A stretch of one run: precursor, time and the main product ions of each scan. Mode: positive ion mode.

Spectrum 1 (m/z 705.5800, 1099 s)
184.0334	100
185.0111	26
186.0091	11
686.5121	5
687.5252	13

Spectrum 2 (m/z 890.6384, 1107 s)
284.8386	4
547.4455	4
550.3018	6
725.4833	5
796.4966	11
805.4349	12
830.4892	10
831.4662	6
832.5124	100
872.5717	15

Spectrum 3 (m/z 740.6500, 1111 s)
183.9956	100
184.9862	25
185.9887	9
462.8654	3
520.4717	6
555.5276	5
710.7143	66
711.5131	7
722.5547	14

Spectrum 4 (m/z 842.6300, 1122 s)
146.9818	26
184.0735	100
282.0396	7
313.2730	8
478.3295	17
526.3279	23
599.5062	20
621.4857	57
624.2994	23
659.5045	6
745.4744	16
761.4397	12
804.5423	7
820.5190	22

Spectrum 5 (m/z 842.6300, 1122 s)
184.0900	5
783.5372	24
784.4948	90
804.4687	100
805.5360	22

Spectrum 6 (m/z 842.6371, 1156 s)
146.9819	37
165.1490	5
184.0735	48
204.2518	6
336.1057	7
394.7406	6
408.4189	6
557.9264	5
637.5221	15
638.5999	5
659.5015	100
709.0033	6
775.9789	6
783.4958	12

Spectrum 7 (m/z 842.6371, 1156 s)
659.5666	13
701.5586	4
783.4340	87
784.5508	100
810.4901	8

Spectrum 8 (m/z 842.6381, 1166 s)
526.2808	7
701.5343	4
775.4813	6
783.4604	18
784.4589	100
810.3619	18

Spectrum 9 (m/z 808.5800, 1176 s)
184.0188	100
624.4941	15
625.4872	5
747.4734	9
748.4761	93
749.4401	28

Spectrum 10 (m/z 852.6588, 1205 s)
490.3839	12
506.4402	38
550.2606	15
711.4284	21
792.5325	22
793.5165	55
794.4545	100
809.6767	10
817.6016	10
823.4380	10
832.6414	12
833.8769	17
835.4478	12
841.0748	22

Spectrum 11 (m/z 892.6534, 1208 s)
464.2214	3
490.2627	40
491.2317	7
611.4368	15
612.5353	3
832.5384	4
833.3941	56
834.4607	100

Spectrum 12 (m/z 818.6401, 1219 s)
184.0023	40
478.3444	7
491.4696	4
504.2931	7
506.3265	5
507.2742	4
675.6601	11
676.7463	8
677.4442	6
689.8705	14
758.5288	6
759.4652	47
760.5376	100
786.5009	5

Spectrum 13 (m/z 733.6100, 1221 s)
184.0734	100
185.0771	27
186.0777	10

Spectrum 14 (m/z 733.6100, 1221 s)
184.0132	100
185.0226	30
186.0839	13
715.5449	17

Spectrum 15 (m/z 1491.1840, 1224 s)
731.4852	57
745.4302	4
760.4800	88
774.4730	8
943.4872	100

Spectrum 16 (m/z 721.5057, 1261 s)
184.0757	83
186.1443	36
280.2872	31
283.3492	47
508.4739	21
575.4429	30
580.7676	100
594.5845	22
597.4756	61
661.5568	31
685.8518	27
689.6885	29
703.6371	84
704.5576	32

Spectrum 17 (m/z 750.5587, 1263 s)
146.9819	88
184.0735	31
185.0776	7
359.2600	4
361.2738	5
387.2903	11
495.2665	54
551.3290	100
603.5334	10
604.5385	28
607.3917	68
625.5164	14
626.5212	39
663.4542	18

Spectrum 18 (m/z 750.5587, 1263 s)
184.0022	3
364.2913	5
390.2494	6
392.2484	6
607.3246	11
625.5056	68
626.4700	61
663.3785	100

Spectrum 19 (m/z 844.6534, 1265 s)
184.0965	10
385.3277	4
526.1985	5
703.5535	3
785.4141	16
786.5289	100
812.4498	23

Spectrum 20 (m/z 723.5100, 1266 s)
577.4980	7
579.4422	4
598.7350	18
599.4670	100
607.3469	4
608.3954	5
625.5139	20
663.3364	48
664.4196	80
665.6414	6
704.4226	12
705.4280	92
706.4585	50
723.5148	24

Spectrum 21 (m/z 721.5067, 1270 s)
184.0663	100
185.1090	37
186.0701	10
283.2456	11
480.4056	4
502.3831	4
506.5218	35
507.3672	4
596.4728	10
597.5268	14
633.1014	5
663.7802	9
703.5665	11
704.5054	8

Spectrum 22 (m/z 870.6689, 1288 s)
811.3761	20
812.5874	100

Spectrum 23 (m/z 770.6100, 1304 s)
184.0063	80
502.2684	8
629.4649	100
710.4236	17
711.4722	5

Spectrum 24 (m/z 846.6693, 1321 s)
183.9804	12
787.5558	10
788.5270	100
814.4385	3
816.1293	7

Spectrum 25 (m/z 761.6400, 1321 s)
184.0423	100
185.0285	32
186.1063	11
743.6437	22

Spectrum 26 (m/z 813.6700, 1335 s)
184.0005	100
184.9861	21
185.9372	6
753.5024	6
794.6052	10
795.6808	14

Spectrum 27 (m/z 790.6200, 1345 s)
125.0000	4
184.0736	100
185.0772	19
186.0779	6
262.2532	15
264.2687	5

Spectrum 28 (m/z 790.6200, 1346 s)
183.9756	100
184.9955	17
186.0036	3
262.1805	21
264.2310	7
610.5145	49
612.5494	8
628.5378	16
760.4986	8

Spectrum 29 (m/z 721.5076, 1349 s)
184.0737	100
185.0774	9
319.1948	11
403.2990	4
412.3042	12

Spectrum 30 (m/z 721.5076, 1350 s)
183.9800	100
339.3141	18
412.2318	35
534.2861	26
580.5345	22
597.4967	26
657.4935	28
658.4678	57
661.4169	38
663.7048	25
692.5070	20
702.6862	25
703.5379	67
704.5705	31

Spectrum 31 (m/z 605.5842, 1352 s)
299.1787	88
300.1599	5
345.3065	4
346.2670	78
569.5076	5
570.4962	100
586.4902	4
587.6730	8
588.4913	95

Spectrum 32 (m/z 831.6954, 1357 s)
183.9872	100
446.2426	7
447.3655	8
801.3890	3
802.2693	4
813.5892	16

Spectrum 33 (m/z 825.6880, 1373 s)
184.0208	100
184.8998	4
765.5910	10
766.5444	23
795.4283	9
796.2963	11
807.6517	22

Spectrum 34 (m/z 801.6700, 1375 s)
183.9716	100
184.9691	18
185.9717	4
782.5567	15
783.5891	11
801.6610	4

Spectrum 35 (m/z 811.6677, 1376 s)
183.9883	100
627.4860	6
628.4738	5
750.8594	4
751.5050	37
752.4645	35
781.3411	5
782.2337	11
793.5172	23

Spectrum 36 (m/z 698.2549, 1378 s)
147.0659	24
149.0451	35
207.0327	32
209.0118	3
221.0848	100
225.0433	43
239.0952	20
281.0514	44
295.1034	32
299.0621	19
355.0706	10
369.1224	13

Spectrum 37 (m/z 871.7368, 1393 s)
268.0849	5
688.5905	31
776.4286	7
781.7860	5
811.6764	15
812.5802	48
813.5807	100
825.9009	12
835.8382	6
842.7977	8
852.2620	13
853.1501	14
853.8555	24
854.7375	19

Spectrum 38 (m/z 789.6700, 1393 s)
183.9577	100
184.9535	19
185.9575	4
770.5677	18
771.5746	8

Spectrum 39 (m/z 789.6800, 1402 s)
184.0094	100
185.0106	21
186.0308	6
770.5735	12
771.6777	13

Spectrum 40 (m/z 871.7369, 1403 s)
184.0361	9
688.7823	23
795.6361	15
797.8771	9
811.5647	41
812.4819	87
813.5644	100
825.6772	11
827.7335	11
839.8335	22
852.6376	22
853.6591	79
854.4919	25
855.3075	11

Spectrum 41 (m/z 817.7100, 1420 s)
184.0502	100
185.0366	24
186.1104	10
799.6837	15

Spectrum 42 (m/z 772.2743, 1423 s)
147.0659	21
149.0451	34
184.0737	11
207.0327	30
209.0118	3
221.0847	100
225.0433	39
239.0952	20
281.0513	42
295.1033	25
299.0620	18
355.0705	10
369.1223	9

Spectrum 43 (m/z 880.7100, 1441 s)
183.9797	100
184.9880	21
185.9949	6
593.4403	4
820.4637	3
821.5976	4

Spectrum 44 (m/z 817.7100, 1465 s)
184.0306	100
185.0240	28
186.0260	10
799.6570	31

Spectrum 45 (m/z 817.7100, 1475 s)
183.9633	100
184.9465	24
185.9764	6
799.5939	23

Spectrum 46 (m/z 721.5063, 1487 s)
580.3455	8
594.4294	13
595.3102	8
597.6041	8
633.2468	9
643.7646	7
660.2882	8
661.4268	18
662.5404	10
663.5027	20
685.4960	5
702.6168	40
703.5986	100
704.5972	16

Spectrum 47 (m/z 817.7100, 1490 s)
183.9752	100
184.9438	15
186.0427	5
799.6224	23

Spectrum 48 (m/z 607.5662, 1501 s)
137.0022	6
151.0923	5
179.1566	3
249.2379	13
267.2412	44
323.2603	3
495.2285	6
547.4896	4
548.3680	4
551.2836	37
588.6390	5
589.5406	9
590.5844	3
607.5577	100

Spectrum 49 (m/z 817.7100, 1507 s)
184.0028	100
185.0239	24
185.9418	6
739.5716	3
757.5527	9
798.5996	3
799.6488	43
800.6423	13

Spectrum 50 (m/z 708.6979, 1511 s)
411.3766	4
581.3020	5
582.5582	4
620.5269	4
632.5998	74
648.6128	7
649.5281	8
650.6088	100
663.4897	5
672.3690	5
673.5713	7
676.4403	5
690.5226	60
691.5046	52

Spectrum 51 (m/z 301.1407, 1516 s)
99.0125	15
113.0536	13
123.0762	17
172.9977	16
187.1416	14
227.2755	14
240.1025	47
241.0532	21
245.0867	30
255.2664	21
282.1832	11
283.1616	100
284.2347	23
301.1390	88

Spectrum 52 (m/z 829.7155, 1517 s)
184.0097	100
577.3337	4
741.6476	3
769.6354	7
770.5218	3
810.8574	4
811.7584	36
812.7341	4

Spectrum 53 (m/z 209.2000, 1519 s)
100.1331	9
113.0899	8
139.0614	40
148.9926	79
152.1418	15
153.1468	7
163.0677	6
166.1537	6
167.0839	42
167.9131	11
181.1947	7
190.0274	7
191.0246	100
192.0880	8

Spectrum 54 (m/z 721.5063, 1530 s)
184.0952	7
397.3182	12
591.4232	7
594.4697	9
597.5361	11
647.5608	9
660.7043	12
661.4805	29
663.6226	21
677.3145	6
686.6719	6
702.6421	47
703.6347	100
704.6856	17

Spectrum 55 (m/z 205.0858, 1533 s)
103.9853	11
105.0607	10
121.0767	6
134.9859	12
148.9145	100
159.1429	4
163.0337	23
163.9214	35
165.1548	3
177.0971	4
187.1474	23

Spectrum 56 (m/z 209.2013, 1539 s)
100.0414	24
139.0576	63
148.9665	87
150.0423	10
152.0895	11
153.1371	16
163.1250	15
166.1781	15
167.0661	53
173.1111	9
177.1957	9
182.1708	65
191.1016	100
192.0521	9

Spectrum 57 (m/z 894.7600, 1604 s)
293.1407	3
311.1574	6
549.4182	100
573.4240	6
575.4210	14
595.3918	6
603.4308	3
621.4251	12
623.4349	8
649.4883	5
877.5943	35

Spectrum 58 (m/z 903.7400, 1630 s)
599.5322	7
601.5400	12
602.5499	5
603.5389	7
604.5504	4
605.5922	3
621.5192	91
622.5129	8
623.5099	100
624.5119	9
625.5174	20
885.8203	12
886.7669	5

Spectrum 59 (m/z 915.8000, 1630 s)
107.9328	57
117.0263	60
224.9984	60
264.2696	100
315.3319	64
461.0291	75
545.2672	82
615.3120	91
615.4435	63
631.2773	71
633.4844	95
671.3715	65
786.2749	67

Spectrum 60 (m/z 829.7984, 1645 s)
95.0852	6
109.1009	3
225.2220	12
272.2961	8
299.2587	3
523.4724	43
570.5472	100

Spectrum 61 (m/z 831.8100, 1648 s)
523.3949	11
524.3859	36
525.3811	35
570.4828	26
571.4667	87
572.4307	100
814.6586	10

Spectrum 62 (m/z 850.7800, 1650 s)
549.4570	34
550.4324	92
551.4171	99
552.4240	29
553.4128	28
575.4994	22
576.4539	77
577.4377	100
578.4277	35
579.4351	44
603.4761	5
604.4813	23
605.4887	27
833.6293	31

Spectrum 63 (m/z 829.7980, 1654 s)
95.0855	6
109.1013	4
225.2219	10
272.2968	7
523.4730	45
570.5479	100

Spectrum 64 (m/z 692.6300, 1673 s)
369.2751	45
370.3041	95
371.2855	75
437.3645	4
604.1273	4
605.4667	5
615.6277	5
631.7629	5
632.5681	7
634.6373	6
656.6306	4
674.4896	82
675.4567	100
683.3134	4

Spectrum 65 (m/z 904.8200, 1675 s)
603.7181	42
604.5950	100
605.4837	62
886.7698	9
887.7599	17

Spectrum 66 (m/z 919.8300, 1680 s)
421.3807	11
577.5280	12
603.4761	19
624.3890	10
637.5881	16
726.9583	11
734.4597	10
831.4747	15
859.3840	21
860.9952	12
861.7546	12
900.8687	37
901.8325	100
902.7952	49

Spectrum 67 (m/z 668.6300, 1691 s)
369.2326	39
370.2273	100
371.2467	65
650.7441	3
651.5552	10

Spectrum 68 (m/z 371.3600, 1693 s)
135.0309	36
161.0819	46
162.0670	41
204.1375	41
216.1443	47
230.1474	41
234.1883	37
243.2391	47
244.1823	100
258.1598	65
259.1705	46
260.2189	69
274.2244	59
288.2253	59

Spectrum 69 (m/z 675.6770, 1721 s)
305.1930	85
306.1903	100
307.1989	36
369.3714	8
370.4083	4
371.3205	4
619.1763	5
643.5149	6
657.6083	23
658.6100	5

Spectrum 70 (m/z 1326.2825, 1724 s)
450.5136	21
769.6122	18
814.1702	26
1114.0496	25
1268.2253	33
1277.0631	20
1278.7035	45
1281.4917	21
1285.2627	18
1291.5803	44
1297.2101	21
1308.3798	53
1309.1899	100
1310.2839	43

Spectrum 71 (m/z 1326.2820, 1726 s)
866.8838	14
1178.6227	14
1198.2583	9
1224.3895	12
1238.1627	12
1266.8859	21
1268.0212	9
1272.2235	9
1279.3358	32
1290.7886	10
1296.1628	32
1307.0042	16
1308.3118	100
1309.4044	29

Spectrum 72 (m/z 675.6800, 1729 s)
305.1267	67
306.1255	100
307.1692	40
369.2692	9
370.3420	3
371.3076	4
619.1987	4
643.3614	5
656.9394	4
657.5646	18
658.6606	9

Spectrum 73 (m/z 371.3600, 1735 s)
135.0738	43
147.0788	50
161.0921	51
162.1778	58
176.1337	46
204.1733	44
234.1887	55
244.2070	88
245.2053	54
258.2444	61
259.2254	100
260.2723	52
288.2394	57
289.2565	48

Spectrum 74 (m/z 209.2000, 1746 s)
100.0180	15
121.0944	4
123.1350	4
135.1194	5
139.0906	23
148.9385	78
153.1844	18
167.0274	54
167.9987	5
177.0528	4
181.0965	6
182.1377	36
191.0197	100
192.0073	4

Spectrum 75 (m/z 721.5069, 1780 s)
425.1992	9
591.3414	15
597.4559	10
633.1791	11
661.1721	29
662.0338	22
663.6258	15
685.4694	9
686.6486	10
689.2911	18
702.6508	36
703.5195	100
704.4706	37
712.6006	20

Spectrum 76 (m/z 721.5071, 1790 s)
533.2176	10
534.4540	10
591.5643	15
633.4568	18
647.4465	15
660.6835	9
661.4727	26
663.5606	28
677.4500	18
685.5266	13
689.4567	12
702.7676	51
703.5980	100
704.5676	28

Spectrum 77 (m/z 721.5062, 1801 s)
461.3165	10
533.3486	10
589.4631	13
591.3796	12
647.4685	14
661.0455	21
661.7329	20
662.8764	13
663.5699	37
678.4434	11
685.6097	14
702.7412	46
703.6378	100
704.5511	27

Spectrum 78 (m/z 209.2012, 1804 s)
121.1084	5
124.0905	5
127.1379	4
135.0597	6
139.1193	52
148.9638	83
152.0795	6
153.1440	14
163.1404	9
166.1374	11
167.1447	36
182.2102	95
190.1982	13
191.0792	100

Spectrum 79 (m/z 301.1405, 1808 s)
137.1469	33
139.0584	24
213.0981	67
229.1935	19
240.2846	95
241.2078	36
242.1323	24
243.1365	27
245.1097	35
255.1383	36
259.2342	18
269.1092	18
283.1991	100
284.1987	47

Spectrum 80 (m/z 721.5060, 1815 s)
533.3932	21
591.3318	18
594.3325	13
647.2336	16
660.5554	13
661.4558	26
662.4213	20
663.5010	41
675.5090	17
685.4741	12
687.4393	13
702.5613	32
703.4561	100
704.4287	41

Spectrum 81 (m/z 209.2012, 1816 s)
99.0233	5
139.0869	32
148.9397	75
151.1052	6
152.1321	17
153.1723	17
163.0985	6
165.9851	11
166.9677	45
181.1482	13
182.1035	78
189.8496	6
190.9844	100
192.1568	9

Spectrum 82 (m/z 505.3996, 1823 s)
209.0352	19
283.0991	25
285.1238	16
297.1358	19
337.1616	17
417.3697	18
431.1667	48
445.3017	30
447.1533	35
469.3716	17
487.4008	100
488.2934	32
496.7103	72
497.3602	56

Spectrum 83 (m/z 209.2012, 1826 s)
100.0421	22
109.1169	3
138.9489	27
148.9616	58
150.0794	3
151.9791	11
153.0427	12
163.1542	5
166.9880	30
167.9598	4
177.0073	3
182.0734	68
190.9984	100
191.9459	5

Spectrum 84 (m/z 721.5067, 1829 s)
443.2106	9
591.3084	13
633.4666	14
634.6107	9
647.5747	16
661.0835	15
661.7781	16
662.7905	11
663.4837	34
685.5226	16
689.3309	20
702.6292	37
703.5693	100
704.5629	24

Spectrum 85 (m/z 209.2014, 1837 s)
100.1137	23
107.0488	7
124.0734	8
138.9934	46
149.0340	96
152.1293	9
153.1053	20
163.2042	12
166.1811	12
167.0123	57
167.9793	8
182.1653	78
191.1450	100
192.1964	13

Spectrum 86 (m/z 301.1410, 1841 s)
129.1021	17
185.1203	16
200.8464	17
211.9827	16
231.1507	19
240.2582	52
241.1313	53
243.0760	22
255.1319	45
259.2421	25
265.2890	16
269.1035	19
283.2329	100
284.1890	25

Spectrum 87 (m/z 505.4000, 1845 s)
209.0062	33
283.1287	39
285.0997	26
297.1762	21
345.1411	17
357.1165	31
417.2566	38
431.1022	66
445.2482	40
447.1086	35
487.2385	100
488.3051	32
496.9562	98
505.4066	94

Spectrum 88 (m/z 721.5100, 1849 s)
589.4839	9
591.4898	8
597.5090	10
633.3240	9
647.6170	8
661.5284	22
663.5541	36
664.4714	12
675.6018	10
685.7358	10
686.6850	8
702.6636	33
703.6273	100
704.6066	28

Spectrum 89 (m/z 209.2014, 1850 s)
149.0168	53
149.9742	4
151.1012	9
153.0003	8
163.0176	4
165.2075	5
166.1277	8
167.0433	35
177.0661	7
181.1324	5
190.9452	100
192.1326	5

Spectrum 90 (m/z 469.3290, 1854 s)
223.0811	1
329.1833	15
330.2487	1
339.3395	2
381.2425	4
409.1628	9
410.1527	24
411.3430	9
428.2341	3
450.3911	5
451.3519	14
452.3821	7
460.9341	4
469.3244	100

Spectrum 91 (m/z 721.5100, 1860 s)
313.2896	16
503.2780	16
535.4797	16
591.3370	14
633.3658	33
647.2361	24
660.5797	24
661.4584	33
663.5435	43
675.6243	15
685.4794	17
702.5836	50
703.5494	100
704.6099	28

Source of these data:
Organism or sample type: Homo sapiens
Mass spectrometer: LTQ Velos ETD
Run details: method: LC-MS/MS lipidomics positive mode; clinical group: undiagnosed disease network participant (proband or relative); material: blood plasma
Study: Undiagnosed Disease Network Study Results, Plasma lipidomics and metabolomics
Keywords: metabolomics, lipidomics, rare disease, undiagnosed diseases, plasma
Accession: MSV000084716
